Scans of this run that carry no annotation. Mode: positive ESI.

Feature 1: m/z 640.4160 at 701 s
- (122.099,198)
- (158.970,163)
- (174.932,159)
- (183.099,159)
- (200.862,163)
- (261.131,244)
- (265.964,255)
- (282.313,181)
- (300.970,177)
- (333.941,170)
- (336.112,163)
- (341.196,177)
- (367.092,173)
- (473.263,177)
- (511.402,170)
- (540.349,181)
- (571.281,170)
- (571.322,181)
- (637.377,365)
- (638.388,198)
- (638.632,163)
- (640.408,999)

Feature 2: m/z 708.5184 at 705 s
- (158.966,82)
- (226.953,118)
- (301.219,56)
- (380.248,57)
- (383.140,89)
- (401.938,54)
- (430.912,54)
- (439.205,296)
- (440.204,135)
- (495.264,963)
- (496.264,534)
- (497.269,99)
- (551.326,619)
- (552.333,219)
- (607.387,370)
- (608.396,103)
- (639.372,56)
- (663.454,823)
- (664.453,500)
- (666.481,59)
- (706.513,107)
- (708.509,999)

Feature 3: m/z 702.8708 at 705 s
- (158.962,566)
- (159.965,168)
- (221.130,118)
- (226.952,999)
- (227.953,172)
- (228.956,114)
- (339.086,114)
- (362.923,380)
- (365.263,108)
- (383.144,155)
- (401.931,120)
- (430.913,725)
- (495.260,288)
- (498.901,296)
- (533.349,106)
- (551.334,135)
- (566.889,198)
- (634.888,104)
- (663.453,204)
- (673.167,112)
- (698.487,118)
- (700.419,125)

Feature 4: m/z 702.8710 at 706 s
- (159.003,388)
- (227.007,819)
- (295.024,104)
- (363.014,174)
- (431.017,999)
- (431.961,100)
- (432.027,116)
- (432.933,102)
- (433.020,108)
- (439.307,249)
- (489.188,100)
- (495.388,361)
- (499.025,307)
- (511.426,133)
- (551.466,290)
- (561.506,116)
- (567.032,128)
- (606.058,108)
- (607.540,102)
- (629.443,102)
- (635.004,120)
- (663.617,311)

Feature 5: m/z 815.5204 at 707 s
- (130.018,99)
- (150.164,999)
- (151.163,178)
- (227.006,133)
- (239.005,71)
- (257.174,76)
- (272.031,71)
- (338.221,70)
- (397.401,74)
- (431.021,79)
- (461.020,73)
- (485.924,90)
- (515.010,88)
- (525.493,70)
- (544.094,85)
- (607.019,91)
- (664.614,70)
- (685.605,141)
- (811.774,112)
- (813.511,74)
- (813.875,79)
- (813.920,116)

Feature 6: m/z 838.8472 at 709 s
- (159.043,158)
- (167.074,66)
- (173.164,999)
- (174.169,211)
- (177.225,63)
- (214.222,67)
- (227.063,715)
- (228.066,86)
- (266.097,83)
- (271.124,63)
- (363.106,182)
- (431.126,133)
- (519.580,65)
- (554.634,70)
- (567.171,244)
- (568.175,111)
- (635.190,187)
- (685.780,72)
- (703.212,167)
- (704.205,94)
- (771.233,65)
- (772.864,94)

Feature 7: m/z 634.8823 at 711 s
- (159.002,451)
- (181.156,68)
- (227.008,999)
- (266.020,76)
- (303.214,78)
- (334.033,89)
- (363.015,416)
- (364.020,107)
- (431.021,528)
- (441.385,97)
- (497.432,86)
- (499.018,160)
- (500.023,68)
- (534.741,74)
- (553.439,68)
- (569.448,71)
- (570.450,111)
- (571.466,68)
- (573.251,68)
- (607.037,73)
- (616.722,86)
- (633.253,68)

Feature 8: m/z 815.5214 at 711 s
- (135.137,69)
- (136.965,86)
- (137.138,73)
- (148.147,69)
- (150.164,999)
- (151.169,253)
- (156.173,74)
- (200.999,71)
- (227.008,118)
- (265.244,110)
- (271.043,181)
- (352.898,69)
- (424.377,69)
- (431.021,74)
- (444.007,81)
- (470.047,77)
- (483.419,71)
- (499.025,150)
- (624.229,79)
- (625.035,73)
- (685.605,240)
- (700.649,74)

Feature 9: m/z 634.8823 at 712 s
- (90.977,94)
- (117.972,92)
- (155.075,111)
- (158.963,348)
- (165.014,113)
- (183.102,117)
- (215.067,111)
- (226.950,999)
- (228.956,134)
- (248.208,105)
- (265.959,153)
- (294.940,210)
- (362.926,457)
- (362.972,99)
- (363.928,218)
- (430.914,686)
- (498.896,187)
- (525.601,94)
- (546.302,107)
- (566.893,111)
- (569.313,149)
- (570.318,159)

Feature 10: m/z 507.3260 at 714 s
- (136.123,194)
- (165.014,211)
- (183.103,190)
- (189.163,237)
- (261.135,181)
- (269.267,224)
- (276.155,237)
- (303.103,190)
- (304.898,198)
- (391.939,202)
- (405.226,207)
- (421.218,185)
- (437.235,693)
- (438.237,370)
- (441.290,301)
- (470.705,250)
- (504.331,211)
- (504.513,241)
- (505.288,228)
- (505.320,241)
- (505.529,202)
- (507.325,999)

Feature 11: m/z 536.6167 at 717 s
- (129.987,163)
- (158.964,105)
- (165.011,83)
- (190.872,81)
- (226.950,208)
- (254.259,91)
- (265.961,220)
- (271.144,72)
- (361.024,77)
- (453.781,91)
- (469.928,79)
- (485.289,83)
- (492.539,151)
- (493.558,74)
- (495.886,81)
- (533.120,81)
- (533.255,95)
- (533.841,88)
- (534.570,292)
- (534.637,72)
- (534.863,93)
- (536.612,999)

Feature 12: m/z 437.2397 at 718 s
- (141.128,79)
- (155.067,113)
- (226.947,76)
- (242.293,104)
- (252.871,65)
- (253.878,93)
- (268.192,62)
- (279.083,69)
- (300.961,65)
- (302.170,62)
- (363.167,86)
- (388.839,88)
- (393.208,70)
- (403.396,63)
- (406.211,65)
- (434.285,60)
- (435.144,69)
- (435.211,65)
- (435.267,69)
- (437.236,999)

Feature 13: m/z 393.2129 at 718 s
- (149.023,43)
- (158.963,48)
- (189.088,41)
- (201.048,45)
- (226.945,110)
- (230.213,38)
- (256.957,37)
- (324.940,37)
- (325.199,35)
- (352.278,43)
- (353.126,44)
- (362.697,62)
- (377.298,48)
- (391.192,33)
- (391.280,36)
- (393.208,999)

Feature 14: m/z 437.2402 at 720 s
- (107.967,43)
- (132.992,58)
- (185.893,44)
- (188.993,45)
- (189.999,51)
- (197.238,56)
- (237.964,47)
- (283.289,52)
- (301.178,63)
- (301.964,47)
- (320.869,43)
- (321.860,48)
- (362.183,57)
- (368.028,49)
- (370.162,43)
- (371.146,45)
- (377.941,49)
- (393.205,63)
- (434.291,122)
- (435.285,86)
- (435.341,49)
- (437.237,999)

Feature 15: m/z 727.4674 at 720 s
- (129.991,63)
- (226.956,176)
- (227.958,107)
- (252.878,74)
- (265.964,63)
- (349.702,76)
- (362.926,94)
- (385.082,65)
- (430.912,79)
- (490.315,87)
- (590.872,63)
- (597.874,65)
- (657.359,86)
- (685.283,67)
- (685.432,426)
- (685.515,167)
- (685.960,89)
- (686.444,303)
- (687.454,112)
- (725.413,79)
- (725.487,84)
- (727.460,999)

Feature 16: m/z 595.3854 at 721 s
- (158.963,65)
- (199.095,61)
- (226.952,166)
- (242.928,86)
- (268.290,63)
- (287.140,61)
- (297.340,75)
- (325.016,62)
- (325.052,61)
- (361.126,72)
- (362.929,90)
- (430.899,59)
- (441.206,65)
- (445.006,59)
- (450.464,77)
- (525.293,180)
- (526.288,114)
- (543.529,73)
- (554.900,61)
- (591.713,63)
- (592.369,93)
- (595.381,999)

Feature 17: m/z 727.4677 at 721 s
- (136.088,58)
- (158.962,102)
- (184.887,60)
- (226.951,118)
- (259.167,60)
- (265.952,58)
- (311.928,58)
- (320.862,77)
- (353.089,58)
- (426.885,58)
- (466.457,59)
- (517.344,73)
- (523.974,60)
- (559.033,62)
- (587.610,62)
- (593.268,70)
- (685.434,487)
- (686.445,237)
- (706.798,58)
- (725.427,65)
- (725.637,128)
- (727.458,999)

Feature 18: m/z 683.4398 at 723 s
- (129.987,58)
- (158.954,51)
- (170.086,45)
- (216.918,46)
- (226.954,82)
- (243.933,56)
- (271.080,64)
- (294.936,54)
- (301.136,52)
- (303.142,46)
- (362.932,74)
- (388.959,46)
- (419.232,58)
- (440.202,46)
- (440.920,46)
- (496.270,56)
- (497.251,48)
- (548.978,45)
- (613.342,54)
- (665.443,45)
- (681.439,48)
- (683.430,999)

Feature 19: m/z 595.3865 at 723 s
- (111.038,253)
- (126.030,271)
- (158.963,389)
- (184.891,512)
- (226.253,284)
- (226.950,993)
- (254.154,389)
- (271.149,302)
- (283.310,296)
- (320.862,278)
- (362.920,432)
- (384.224,271)
- (402.348,271)
- (415.187,278)
- (421.440,345)
- (513.230,432)
- (514.218,265)
- (525.288,999)
- (541.227,327)
- (592.136,259)
- (593.270,259)
- (593.687,395)

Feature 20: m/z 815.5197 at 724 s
- (158.963,141)
- (184.824,81)
- (202.957,83)
- (226.953,349)
- (291.197,90)
- (362.924,81)
- (387.238,92)
- (436.864,99)
- (460.811,87)
- (471.347,80)
- (489.044,80)
- (495.845,85)
- (508.934,85)
- (517.813,108)
- (661.788,85)
- (714.494,103)
- (766.621,89)
- (794.338,81)
- (812.224,85)
- (813.104,92)
- (813.583,83)
- (815.511,999)

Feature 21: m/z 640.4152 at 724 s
- (122.096,142)
- (123.098,142)
- (140.957,142)
- (226.949,309)
- (244.727,131)
- (283.270,125)
- (301.209,145)
- (304.965,125)
- (311.305,136)
- (364.923,122)
- (369.050,139)
- (407.036,128)
- (466.532,145)
- (503.296,133)
- (554.921,142)
- (569.303,273)
- (574.849,167)
- (622.048,153)
- (631.605,131)
- (637.483,136)
- (638.360,275)
- (640.407,999)

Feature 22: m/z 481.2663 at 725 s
- (133.098,46)
- (141.125,50)
- (201.062,46)
- (226.955,46)
- (238.952,49)
- (256.291,55)
- (273.090,45)
- (347.976,55)
- (410.345,53)
- (411.220,46)
- (414.216,54)
- (415.250,59)
- (435.402,46)
- (441.300,161)
- (442.297,58)
- (448.168,52)
- (464.507,45)
- (467.450,45)
- (478.234,53)
- (479.266,79)
- (479.759,60)
- (481.261,999)

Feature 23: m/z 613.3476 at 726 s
- (134.999,398)
- (226.951,661)
- (253.124,534)
- (268.293,339)
- (270.976,415)
- (271.009,381)
- (283.306,432)
- (306.284,423)
- (310.906,339)
- (332.866,381)
- (339.040,407)
- (406.945,381)
- (465.142,347)
- (478.130,449)
- (504.924,398)
- (545.218,364)
- (581.373,339)
- (610.383,999)
- (610.650,483)
- (611.308,373)
- (611.354,500)
- (611.403,339)

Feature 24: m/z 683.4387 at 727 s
- (115.070,36)
- (122.117,36)
- (127.044,44)
- (158.964,67)
- (226.950,217)
- (228.955,57)
- (238.989,37)
- (257.072,37)
- (294.935,49)
- (304.104,39)
- (318.166,40)
- (362.925,49)
- (467.303,41)
- (498.903,58)
- (566.870,49)
- (613.340,126)
- (627.870,41)
- (643.041,44)
- (663.456,51)
- (681.315,37)
- (681.451,40)
- (683.431,999)

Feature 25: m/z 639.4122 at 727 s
- (160.964,80)
- (165.014,74)
- (226.952,121)
- (255.300,69)
- (265.965,80)
- (322.862,90)
- (368.294,71)
- (392.206,68)
- (419.208,72)
- (437.139,72)
- (532.283,71)
- (569.315,208)
- (569.717,68)
- (570.317,105)
- (574.912,69)
- (575.289,72)
- (598.518,74)
- (605.903,68)
- (636.396,68)
- (637.362,69)
- (637.452,69)
- (639.406,999)

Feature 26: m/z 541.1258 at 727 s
- (129.986,80)
- (135.001,85)
- (147.066,81)
- (226.944,154)
- (266.959,101)
- (270.970,130)
- (283.052,152)
- (299.066,164)
- (336.927,83)
- (404.902,137)
- (435.081,80)
- (444.233,81)
- (458.951,83)
- (481.268,121)
- (493.549,137)
- (508.117,80)
- (537.610,125)
- (538.593,164)
- (539.305,231)
- (539.557,107)
- (539.595,200)
- (541.118,999)

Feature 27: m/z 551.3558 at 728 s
- (177.114,94)
- (198.996,109)
- (199.092,107)
- (226.956,269)
- (230.123,103)
- (243.953,114)
- (244.121,94)
- (253.045,96)
- (282.322,111)
- (298.256,105)
- (346.126,103)
- (465.524,101)
- (481.260,114)
- (485.794,256)
- (492.537,135)
- (492.568,116)
- (508.538,341)
- (509.543,168)
- (519.314,94)
- (548.831,101)
- (549.331,135)
- (551.353,999)

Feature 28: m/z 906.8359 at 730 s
- (158.966,181)
- (226.951,999)
- (265.964,123)
- (294.935,180)
- (362.926,290)
- (430.916,273)
- (494.569,125)
- (498.898,119)
- (537.241,123)
- (538.251,110)
- (565.238,112)
- (575.253,112)
- (626.271,136)
- (634.877,358)
- (661.296,128)
- (662.289,123)
- (702.875,291)
- (703.848,128)
- (770.862,235)
- (885.542,123)
- (903.564,407)
- (904.566,420)

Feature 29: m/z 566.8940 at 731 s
- (129.988,81)
- (158.964,432)
- (174.944,79)
- (185.892,84)
- (215.178,79)
- (226.952,683)
- (252.887,84)
- (254.285,79)
- (265.960,167)
- (268.297,81)
- (296.948,82)
- (306.326,100)
- (362.927,999)
- (430.920,323)
- (485.786,79)
- (498.908,140)
- (510.553,86)
- (522.559,736)
- (523.559,296)
- (530.522,117)
- (565.331,115)
- (565.380,131)

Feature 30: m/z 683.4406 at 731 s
- (108.079,61)
- (155.068,71)
- (158.963,68)
- (225.153,76)
- (226.948,168)
- (263.084,69)
- (277.131,62)
- (294.940,85)
- (310.973,66)
- (314.002,82)
- (325.073,66)
- (357.016,63)
- (362.974,85)
- (413.184,65)
- (467.571,83)
- (486.229,73)
- (498.915,68)
- (529.803,68)
- (607.405,69)
- (680.488,72)
- (681.021,66)
- (683.435,999)

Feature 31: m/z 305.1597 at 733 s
- (231.085,43)
- (235.166,49)
- (239.933,63)
- (303.108,59)
- (303.147,110)
- (303.200,63)
- (303.274,49)
- (305.160,999)

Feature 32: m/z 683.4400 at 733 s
- (135.006,65)
- (158.962,115)
- (205.077,65)
- (226.954,109)
- (265.961,93)
- (271.162,96)
- (285.932,65)
- (320.876,66)
- (329.262,65)
- (354.352,65)
- (362.926,69)
- (372.022,68)
- (401.941,122)
- (427.879,71)
- (441.184,89)
- (489.326,75)
- (499.433,68)
- (597.345,78)
- (613.345,118)
- (635.327,75)
- (681.583,80)
- (683.435,999)

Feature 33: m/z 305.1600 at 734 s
- (159.099,60)
- (162.063,48)
- (187.822,46)
- (219.094,46)
- (246.135,58)
- (246.948,60)
- (264.138,42)
- (303.102,115)
- (303.138,191)
- (303.187,51)
- (305.159,999)

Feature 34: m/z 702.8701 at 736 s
- (86.018,93)
- (90.971,89)
- (129.985,82)
- (158.965,324)
- (226.951,999)
- (227.955,77)
- (265.953,203)
- (271.089,93)
- (294.943,150)
- (362.929,520)
- (387.037,85)
- (401.956,84)
- (430.912,853)
- (469.920,82)
- (471.924,78)
- (481.257,110)
- (495.276,118)
- (498.901,208)
- (566.889,244)
- (584.893,87)
- (699.422,160)
- (700.632,125)

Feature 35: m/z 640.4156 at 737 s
- (107.078,206)
- (135.008,179)
- (158.962,435)
- (226.948,303)
- (228.965,241)
- (244.131,175)
- (265.962,179)
- (268.301,183)
- (287.150,187)
- (300.965,175)
- (369.159,159)
- (436.962,183)
- (469.935,218)
- (569.316,400)
- (570.318,268)
- (636.705,163)
- (637.298,256)
- (637.966,179)
- (638.360,210)
- (638.512,222)
- (638.889,175)
- (640.412,999)

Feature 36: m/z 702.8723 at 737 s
- (158.964,266)
- (226.950,721)
- (227.956,117)
- (294.937,97)
- (362.926,365)
- (401.939,70)
- (430.913,999)
- (431.917,167)
- (432.913,67)
- (469.922,58)
- (498.899,247)
- (566.887,424)
- (567.888,68)
- (633.654,59)
- (634.865,100)
- (639.393,51)
- (697.662,56)
- (699.392,51)
- (699.583,81)
- (699.635,55)
- (700.762,71)
- (701.252,55)

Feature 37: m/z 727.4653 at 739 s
- (197.965,97)
- (223.129,86)
- (226.951,138)
- (235.845,91)
- (253.884,82)
- (362.914,126)
- (430.922,124)
- (441.353,84)
- (443.356,100)
- (502.399,82)
- (594.988,82)
- (657.351,82)
- (685.432,228)
- (686.434,294)
- (687.428,90)
- (695.292,100)
- (723.491,135)
- (723.775,95)
- (724.525,91)
- (725.388,124)
- (725.613,407)
- (727.458,999)

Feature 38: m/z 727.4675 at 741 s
- (117.098,78)
- (200.953,79)
- (229.112,88)
- (252.879,72)
- (306.283,86)
- (350.874,83)
- (392.311,76)
- (393.108,70)
- (443.358,95)
- (468.797,78)
- (592.847,73)
- (624.423,72)
- (633.307,70)
- (657.418,72)
- (662.546,75)
- (685.432,453)
- (686.434,164)
- (687.428,101)
- (724.900,72)
- (725.484,75)
- (725.615,373)
- (727.457,999)

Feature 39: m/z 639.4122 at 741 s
- (122.096,59)
- (130.161,48)
- (131.162,65)
- (162.934,53)
- (216.089,63)
- (226.954,55)
- (246.149,56)
- (264.233,54)
- (265.966,95)
- (284.257,64)
- (371.156,53)
- (394.384,51)
- (470.923,50)
- (480.425,56)
- (492.541,53)
- (569.311,188)
- (572.906,50)
- (606.559,50)
- (607.609,53)
- (623.424,66)
- (637.376,79)
- (639.404,999)

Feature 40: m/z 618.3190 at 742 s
- (287.099,67)
- (297.103,67)
- (299.024,74)
- (315.055,999)
- (316.058,279)
- (317.055,621)
- (318.059,188)
- (333.067,609)
- (334.068,101)
- (335.063,236)
- (465.160,85)
- (521.224,815)
- (522.226,261)
- (523.221,517)
- (524.223,90)
- (525.227,72)
- (551.374,70)
- (565.264,68)
- (577.284,938)
- (578.286,413)
- (579.283,375)
- (580.287,91)

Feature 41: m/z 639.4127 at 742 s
- (121.103,80)
- (129.986,77)
- (158.959,73)
- (166.151,67)
- (226.951,305)
- (257.103,64)
- (262.103,64)
- (271.150,74)
- (282.310,64)
- (284.261,191)
- (350.382,64)
- (362.925,138)
- (401.958,68)
- (403.943,66)
- (550.603,68)
- (569.315,101)
- (570.387,81)
- (588.597,66)
- (605.413,73)
- (636.451,68)
- (637.712,70)
- (639.405,999)

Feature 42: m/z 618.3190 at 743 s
- (158.960,221)
- (209.045,102)
- (213.011,138)
- (226.949,95)
- (265.963,99)
- (271.147,92)
- (288.913,95)
- (315.057,999)
- (316.058,358)
- (317.053,778)
- (333.068,517)
- (334.068,223)
- (335.061,254)
- (336.062,130)
- (521.222,522)
- (522.222,287)
- (523.221,512)
- (577.285,500)
- (578.291,315)
- (579.290,595)
- (580.273,119)
- (614.902,95)

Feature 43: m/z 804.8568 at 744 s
- (133.084,89)
- (158.965,129)
- (175.038,89)
- (226.950,999)
- (265.960,177)
- (305.181,97)
- (362.925,557)
- (430.911,214)
- (476.973,91)
- (498.899,164)
- (499.905,108)
- (592.807,86)
- (606.894,88)
- (671.419,91)
- (678.462,97)
- (702.834,91)
- (772.802,106)
- (800.629,110)
- (801.527,203)
- (801.663,88)
- (802.518,149)
- (804.845,136)

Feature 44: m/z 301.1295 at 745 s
- (172.115,77)
- (197.039,83)
- (224.205,89)
- (232.982,92)
- (254.218,77)
- (298.247,89)
- (299.153,81)
- (299.226,92)
- (301.125,999)

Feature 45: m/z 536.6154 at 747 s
- (129.988,155)
- (197.974,159)
- (226.954,200)
- (256.263,90)
- (260.791,110)
- (265.964,550)
- (271.115,92)
- (284.295,123)
- (301.991,108)
- (332.058,100)
- (333.952,127)
- (401.935,172)
- (471.937,94)
- (503.098,104)
- (507.828,104)
- (509.538,92)
- (522.131,92)
- (533.325,282)
- (533.534,114)
- (533.553,106)
- (534.591,151)
- (536.615,999)

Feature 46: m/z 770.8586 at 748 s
- (157.001,99)
- (158.965,457)
- (207.124,88)
- (226.950,999)
- (227.955,196)
- (262.831,88)
- (294.935,103)
- (362.925,450)
- (430.908,308)
- (431.913,98)
- (469.929,82)
- (498.903,423)
- (502.413,123)
- (513.438,83)
- (566.886,322)
- (567.898,140)
- (634.873,239)
- (699.976,85)
- (701.385,125)
- (702.867,167)
- (768.628,95)
- (770.850,154)

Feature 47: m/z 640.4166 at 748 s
- (158.963,451)
- (184.905,220)
- (200.943,225)
- (226.950,574)
- (229.133,410)
- (244.133,256)
- (285.331,266)
- (341.152,241)
- (367.084,246)
- (417.841,256)
- (464.219,266)
- (569.295,307)
- (569.330,548)
- (570.304,261)
- (571.324,231)
- (573.841,246)
- (604.870,231)
- (637.372,389)
- (638.321,266)
- (638.372,236)
- (638.693,251)
- (640.410,999)

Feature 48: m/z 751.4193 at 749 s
- (105.101,64)
- (130.000,54)
- (209.045,58)
- (226.951,110)
- (336.920,62)
- (388.855,65)
- (441.307,59)
- (475.814,61)
- (613.369,53)
- (671.446,74)
- (683.429,123)
- (683.563,68)
- (693.341,169)
- (693.464,67)
- (709.383,999)
- (710.381,667)
- (711.378,546)
- (712.382,333)
- (713.400,53)
- (746.860,54)
- (747.848,103)
- (748.867,109)

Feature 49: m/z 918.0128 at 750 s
- (158.960,118)
- (173.082,84)
- (226.948,367)
- (243.948,77)
- (265.961,107)
- (284.267,89)
- (325.885,97)
- (362.936,90)
- (365.025,78)
- (407.950,78)
- (466.533,999)
- (467.535,315)
- (472.905,78)
- (494.571,121)
- (495.566,116)
- (498.919,87)
- (509.802,82)
- (522.589,85)
- (555.355,82)
- (560.352,80)
- (566.892,147)
- (914.974,82)

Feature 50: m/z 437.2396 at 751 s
- (128.957,56)
- (135.000,56)
- (158.962,54)
- (184.892,72)
- (226.948,45)
- (231.089,62)
- (233.108,70)
- (251.918,47)
- (252.877,50)
- (265.964,67)
- (300.962,51)
- (321.865,60)
- (371.161,52)
- (391.166,52)
- (403.324,59)
- (416.975,54)
- (434.257,50)
- (434.309,50)
- (437.237,999)

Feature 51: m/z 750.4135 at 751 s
- (148.021,39)
- (205.075,42)
- (210.047,40)
- (211.254,39)
- (226.952,171)
- (362.927,59)
- (394.867,40)
- (441.295,63)
- (461.031,40)
- (565.135,50)
- (693.356,107)
- (694.362,53)
- (695.358,50)
- (696.367,41)
- (709.386,999)
- (710.391,494)
- (711.389,518)
- (712.392,326)
- (713.381,40)
- (746.851,149)
- (747.849,107)
- (750.404,51)

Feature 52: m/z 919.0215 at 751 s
- (132.986,94)
- (158.967,85)
- (186.008,79)
- (209.035,87)
- (226.954,361)
- (265.957,183)
- (325.059,89)
- (335.085,79)
- (362.917,227)
- (454.923,93)
- (466.375,91)
- (466.538,999)
- (467.542,648)
- (468.539,102)
- (469.548,81)
- (492.268,108)
- (495.568,111)
- (557.863,87)
- (660.797,87)
- (702.885,93)
- (883.027,91)
- (899.635,81)

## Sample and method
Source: Cyanobacteria
Mass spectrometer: maXis
Preparation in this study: Cyanobacterial extracts fractionated in 96-well plates, analyzed by LC-ESI-qToF MS/MS on a maXis instrument.
Method: LC-ESI-qToF MS/MS, maXis
Project: Cyanobacteria
